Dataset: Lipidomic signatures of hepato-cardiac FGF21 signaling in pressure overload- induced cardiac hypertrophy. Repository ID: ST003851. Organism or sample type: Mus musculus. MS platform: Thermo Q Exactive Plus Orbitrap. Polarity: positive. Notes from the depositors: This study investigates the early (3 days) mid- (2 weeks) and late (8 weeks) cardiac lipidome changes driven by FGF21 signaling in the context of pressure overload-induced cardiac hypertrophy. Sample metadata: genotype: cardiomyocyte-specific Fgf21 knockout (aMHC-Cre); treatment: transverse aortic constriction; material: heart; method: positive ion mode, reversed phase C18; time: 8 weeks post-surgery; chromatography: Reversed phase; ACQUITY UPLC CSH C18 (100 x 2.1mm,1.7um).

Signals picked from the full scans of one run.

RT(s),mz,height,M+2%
389,880.592,1.1e6,-
393,166.063,5.4e5,-
395,780.553,1.1e6,-
397,162.112,4.8e5,-
399,838.561,1.3e6,-
399,269.176,5.8e5,-
401,185.201,4.2e5,-
401,338.342,4.2e5,-
401,183.157,3.8e5,-
405,855.623,1.3e6,-
405,289.202,4.9e5,-
407,850.560,1.4e6,-
407,909.634,1.2e6,-
407,627.536,5.4e5,-
407,261.215,4.8e5,-
409,860.618,1.2e6,-
409,304.238,4.8e5,-
410,202.144,1.5e6,-
410,266.206,6.3e5,-
410,157.170,4.7e5,-
410,152.144,4.6e5,-
412,788.545,1.1e6,-
412,176.128,1.1e6,-
412,229.170,9.5e5,-
412,222.149,9.3e5,-
412,242.194,6.9e5,-
412,294.265,5.7e5,-
412,300.207,5.0e5,-
412,220.153,4.7e5,-
412,238.107,4.2e5,-
414,625.520,8.4e5,-
414,242.206,5.6e5,-
414,320.233,5.2e5,-
414,249.179,4.2e5,-
414,170.165,4.2e5,-
416,256.181,6.3e5,-
416,194.137,5.0e5,-
416,209.176,4.8e5,-
418,249.171,1.2e6,-
418,182.137,9.2e5,-
418,262.200,5.0e5,-
418,320.244,4.8e5,-
420,575.504,7.1e5,-
420,296.233,5.9e5,-
420,162.112,5.7e5,-
420,237.123,4.7e5,-
422,209.184,4.6e5,-
424,876.660,5.3e5,-
426,770.511,1.2e6,-
426,200.140,7.5e5,-
426,938.676,7.3e5,-
428,216.150,6.1e5,-
428,208.170,4.7e5,-
429,231.149,1.2e6,-
429,893.639,1.1e6,-
429,179.137,6.3e5,-
429,284.244,6.0e5,-
429,163.131,5.7e5,-
429,302.223,4.9e5,-
429,285.334,4.8e5,-
429,880.621,4.3e5,-
431,225.179,1.4e6,-
431,259.180,1.1e6,-
431,291.254,5.8e5,-
431,275.212,5.0e5,-
431,252.182,5.0e5,-
433,198.160,1.5e6,-
433,249.160,1.4e6,-
433,208.133,1.3e6,-
433,194.154,1.2e6,-
433,282.181,1.1e6,-
433,233.176,1.1e6,-
433,816.719,9.8e5,-
433,206.129,9.2e5,-
433,278.198,7.0e5,-
433,271.165,5.8e5,-
433,173.129,5.7e5,-
433,162.091,5.2e5,-
433,340.394,5.0e5,-
435,633.525,1.3e6,-
435,292.300,1.2e6,-
435,167.154,1.1e6,-
435,247.192,1.0e6,-
435,390.277,9.8e5,-
435,294.229,7.4e5,-
435,274.228,6.3e5,-
437,237.207,1.5e6,-
437,251.223,1.4e6,-
437,164.118,1.2e6,-
437,182.129,1.2e6,-
437,186.124,1.1e6,-
437,280.213,9.4e5,-
437,267.170,9.2e5,-
437,230.150,7.0e5,-
437,276.218,6.0e5,-
437,213.168,5.6e5,-
437,244.202,5.2e5,-
437,294.265,5.2e5,-
437,289.202,5.2e5,-
437,220.133,5.1e5,-
437,307.213,4.6e5,-
437,319.249,4.2e5,-
439,273.207,1.5e6,-
439,796.527,1.5e6,-
439,238.163,1.4e6,-
439,718.576,1.4e6,-
439,266.223,1.2e6,-
439,231.186,1.1e6,-
439,271.221,7.1e5,-
439,278.206,6.0e5,-
439,224.184,5.8e5,-
439,283.165,5.4e5,-
439,276.171,5.4e5,-
439,251.139,5.1e5,-
441,201.160,1.5e6,-
441,304.250,1.5e6,-
441,308.233,1.1e6,-
441,196.153,8.2e5,-
441,224.212,7.1e5,-
441,320.233,5.4e5,-
441,162.112,5.2e5,-
443,229.155,1.5e6,-
443,332.281,9.5e5,-
443,269.197,6.1e5,-
443,238.144,5.3e5,-
443,193.145,5.2e5,-
443,161.116,5.1e5,-
443,207.113,4.8e5,-
445,223.192,1.5e6,-
445,275.223,1.5e6,-
445,279.207,1.5e6,-
445,278.223,1.2e6,-
445,267.218,1.2e6,-
445,660.490,1.2e6,-
445,281.233,1.2e6,-
445,293.222,1.1e6,-
445,258.197,1.1e6,-
445,297.217,9.9e5,-
445,246.160,9.7e5,-
445,296.197,9.2e5,-
445,238.203,9.0e5,-
445,216.160,9.0e5,-
445,211.192,8.6e5,-
445,295.213,7.3e5,-
445,192.123,7.2e5,-
445,298.249,6.9e5,-
445,261.123,6.6e5,-
445,814.560,6.6e5,-
445,311.196,6.5e5,-
445,176.071,6.1e5,-
445,266.139,5.9e5,-
445,271.202,5.8e5,-
445,255.181,5.5e5,-
445,280.166,5.3e5,-
445,290.186,5.2e5,-
445,291.207,5.1e5,-
445,180.113,4.8e5,-
445,241.166,4.7e5,-
446,215.139,1.4e6,-
446,226.191,1.4e6,-
446,230.165,1.4e6,-
446,153.102,1.4e6,-
446,235.144,1.4e6,-
446,266.186,1.4e6,-
446,257.186,1.4e6,-
446,263.187,1.3e6,-
446,255.170,1.3e6,-
446,196.170,1.3e6,-
446,616.464,1.3e6,-
446,572.438,1.3e6,-
446,227.187,1.2e6,-
446,240.207,1.2e6,-
446,528.411,1.2e6,-
446,268.202,1.1e6,-
446,306.218,1.0e6,-
446,261.160,9.5e5,-
446,195.113,9.5e5,-
446,229.191,9.2e5,-
446,226.155,9.0e5,-
446,293.233,8.8e5,-
446,262.228,8.1e5,-
446,244.166,7.9e5,-
446,347.292,7.2e5,-
446,201.124,6.2e5,-
446,314.223,6.0e5,-
446,303.254,5.6e5,-
446,185.201,5.5e5,-
446,881.641,5.4e5,-
446,155.154,5.2e5,-
446,309.228,5.2e5,-
446,322.213,5.1e5,-
446,300.207,5.0e5,-
446,269.176,4.8e5,-
446,250.155,4.7e5,-
446,321.276,4.6e5,-
446,307.249,4.6e5,-
446,238.107,4.5e5,-
448,209.129,1.5e6,-
448,280.202,1.3e6,-
448,245.165,1.2e6,-
448,253.155,1.1e6,-
448,225.207,1.1e6,-
448,279.170,6.2e5,-
448,265.155,5.8e5,-
448,283.213,5.4e5,-
448,302.223,5.1e5,-
448,157.170,4.8e5,-
448,261.242,4.6e5,-
448,253.227,4.6e5,-
450,174.149,1.3e6,-
450,234.197,1.1e6,-
450,168.150,9.4e5,-
450,198.185,8.4e5,-
450,224.139,7.3e5,-
450,160.076,7.3e5,-
450,225.123,5.9e5,-
450,228.179,5.8e5,-
450,591.536,5.5e5,-
450,170.165,4.6e5,-
452,800.560,1.3e6,-
454,385.274,8.2e5,-
460,166.063,6.7e5,-
462,226.120,6.1e5,-
466,865.643,8.5e5,-
466,780.592,6.0e5,-
466,1061.765,3.7e5,-
468,788.762,1.0e6,-
468,294.265,4.2e5,-
470,806.607,1.4e6,-
470,237.123,3.8e5,-
472,756.551,1.0e6,-
472,176.071,4.6e5,-
474,266.234,1.5e6,-
474,280.202,8.2e5,-
474,269.222,6.0e5,-
474,220.189,5.3e5,-
474,288.207,4.3e5,-
474,207.113,4.2e5,-
474,197.201,4.0e5,-
474,319.249,3.7e5,-
474,171.157,3.6e5,-
474,183.157,3.5e5,-
476,226.199,1.5e6,-
476,166.134,1.1e6,-
476,266.186,1.0e6,-
476,257.186,1.0e6,-
476,292.238,4.7e5,-
476,253.227,4.7e5,-
476,279.170,4.6e5,-
476,321.254,4.3e5,-
476,309.217,4.1e5,-
476,157.170,4.1e5,-
476,200.140,3.9e5,-
476,293.186,3.9e5,-
476,243.186,3.9e5,-
476,170.137,3.6e5,-
476,178.086,3.5e5,-
478,280.249,1.1e6,-
478,168.150,1.0e6,-
478,195.186,9.9e5,-
478,271.221,5.4e5,-
478,311.196,4.8e5,-
478,162.091,4.2e5,-
478,303.254,4.2e5,-
478,251.139,4.0e5,-
480,267.254,1.3e6,-
480,199.152,1.1e6,-
480,296.233,5.1e5,-
480,817.721,4.0e5,-
481,1460.107,1.3e6,-
481,283.249,1.3e6,-
481,226.191,1.2e6,-
481,266.139,5.0e5,-
481,289.202,4.5e5,-
481,236.184,4.0e5,-
481,249.179,3.7e5,-
481,269.197,3.4e5,-
483,252.123,1.2e6,-
483,822.602,1.2e6,-
483,183.121,5.2e5,-
483,285.334,4.9e5,-
483,228.179,4.3e5,-
483,271.165,4.2e5,-
483,185.201,4.0e5,-
483,276.171,3.5e5,-
485,275.223,1.4e6,-
485,222.197,1.4e6,-
485,706.577,1.0e6,-
485,780.590,9.6e5,-
485,224.212,6.1e5,-
485,981.740,5.8e5,-
485,238.144,5.8e5,-
485,185.173,4.8e5,-
485,265.155,4.6e5,-
485,208.153,4.1e5,-
485,1012.744,3.5e5,-
487,233.184,1.1e6,-
487,196.170,1.0e6,-
487,192.123,5.1e5,-
487,213.168,4.1e5,-
487,213.123,3.4e5,-
489,253.222,4.3e5,-
491,820.621,7.8e5,-
493,768.554,1.1e6,-
493,759.575,4.3e5,-
493,1037.765,3.2e5,-
495,778.577,8.4e5,-
495,814.535,6.1e5,-
495,203.150,4.8e5,-
495,202.775,4.4e5,-
497,907.632,1.3e6,-
497,354.279,8.6e5,-
497,200.375,6.3e5,-
497,919.653,6.0e5,-
497,200.372,4.6e5,-
497,685.625,4.0e5,-
499,341.305,5.0e5,-
501,771.611,4.6e5,-
503,152.071,4.0e5,-
505,702.545,1.5e6,-
507,192.138,9.8e5,-
507,738.545,7.6e5,-
507,832.584,7.1e5,-
507,171.113,4.2e5,-
509,821.591,8.7e5,-
509,275.212,5.4e5,-
509,161.116,5.2e5,-
509,256.191,4.6e5,-
509,253.210,4.3e5,-
509,183.157,4.3e5,-
509,271.165,4.1e5,-
509,275.187,3.9e5,-
511,222.168,6.4e5,-
511,303.254,5.5e5,-
511,208.153,5.4e5,-
511,192.123,5.2e5,-
511,702.623,5.0e5,-
511,228.179,4.9e5,-
511,255.182,4.8e5,-
511,266.139,4.8e5,-
511,213.168,4.8e5,-
511,185.201,4.8e5,-
511,309.228,4.7e5,-
511,245.194,4.7e5,-
511,289.202,4.5e5,-
511,250.155,4.5e5,-
511,300.207,4.4e5,-
511,262.155,4.4e5,-
511,302.223,4.4e5,-
511,686.573,4.3e5,-
511,200.140,4.2e5,-
511,290.186,4.2e5,-
511,152.127,3.7e5,-
513,764.561,9.6e5,-
513,279.170,5.3e5,-
513,237.123,4.6e5,-
513,304.300,4.4e5,-
513,280.166,4.4e5,-
513,249.179,4.2e5,-
513,307.202,4.1e5,-
513,269.197,4.0e5,-
513,200.184,3.9e5,-
513,309.217,3.9e5,-
514,162.112,5.1e5,-
516,269.176,4.6e5,-
516,291.207,4.2e5,-
516,293.245,3.9e5,-
522,209.184,4.3e5,-
522,207.113,4.0e5,-
524,684.557,9.2e5,-
524,304.238,4.5e5,-
524,340.394,4.5e5,-
524,285.334,4.2e5,-
526,877.623,1.2e6,-
526,822.581,1.2e6,-
526,839.587,1.1e6,-
526,862.612,1.0e6,-
526,906.638,9.3e5,-
526,874.632,6.2e5,-
526,187.123,4.1e5,-
528,752.561,1.2e6,-
528,702.623,4.3e5,-
530,261.242,4.7e5,-
532,341.305,9.9e5,-
532,638.609,6.7e5,-
532,155.154,5.7e5,-
532,218.154,4.4e5,-
534,251.139,5.2e5,-
536,208.170,5.3e5,-
537,790.537,1.1e6,-
537,983.876,7.4e5,-
537,194.137,6.0e5,-
537,228.179,5.5e5,-
537,245.194,4.8e5,-
539,909.670,1.4e6,-
539,162.113,6.0e5,-
539,309.217,5.1e5,-
539,252.182,4.6e5,-
541,271.165,5.3e5,-
541,173.129,5.2e5,-
